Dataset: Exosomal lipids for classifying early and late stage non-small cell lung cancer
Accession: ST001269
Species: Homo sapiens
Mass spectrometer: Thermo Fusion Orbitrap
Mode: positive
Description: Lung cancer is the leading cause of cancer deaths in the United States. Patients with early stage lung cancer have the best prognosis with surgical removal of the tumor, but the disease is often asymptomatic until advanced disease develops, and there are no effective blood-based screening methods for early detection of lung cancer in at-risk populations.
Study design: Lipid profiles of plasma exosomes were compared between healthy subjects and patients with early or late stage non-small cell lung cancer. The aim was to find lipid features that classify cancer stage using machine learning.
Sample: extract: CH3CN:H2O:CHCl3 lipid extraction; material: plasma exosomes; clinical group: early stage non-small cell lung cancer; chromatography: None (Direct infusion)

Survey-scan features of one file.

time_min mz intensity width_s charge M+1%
1.95 648.468 5.9e4 59 - -
1.95 578.338 5.3e4 92 - -
1.95 564.447 4.4e4 86 - -
1.95 271.319 3.9e4 54 - -
1.95 284.910 3.8e4 59 - -
1.95 696.607 3.2e4 49 - -
2.04 564.359 7.1e5 102 - -
2.04 902.817 4.3e5 32 - -
2.04 656.458 2.3e5 97 1 36
2.04 608.385 2.2e5 102 - -
2.04 605.357 1.0e5 92 - -
2.04 568.406 9.9e4 92 - -
2.04 367.196 8.6e4 92 - -
2.04 876.589 8.3e4 43 - -
2.04 649.384 7.3e4 92 - -
2.04 562.344 6.6e4 49 - -
2.04 608.473 6.4e4 38 - -
2.04 538.432 6.2e4 86 - -
2.04 613.435 5.6e4 49 - -
2.04 789.540 5.4e4 92 - -
2.04 558.312 5.4e4 86 - -
2.04 486.327 5.4e4 75 - -
2.04 652.500 5.1e4 92 - -
2.04 610.489 5.1e4 27 - -
2.04 558.349 5.0e4 54 - -
2.04 548.328 4.9e4 27 - -
2.04 530.354 4.7e4 86 - -
2.04 602.375 4.5e4 27 - -
2.04 916.584 4.4e4 86 - -
2.04 574.380 4.2e4 54 - -
2.04 692.495 4.0e4 27 - -
2.12 270.978 6.3e4 70 - -
2.12 218.920 4.5e4 65 - -
2.21 195.102 1.6e6 60 - -
2.21 249.185 2.8e5 27 - -
2.21 255.159 1.7e5 27 - -
2.21 333.204 1.3e5 27 - -
2.21 217.159 1.2e5 32 - -
2.21 239.128 9.0e4 49 - -
2.21 253.180 7.2e4 22 - -
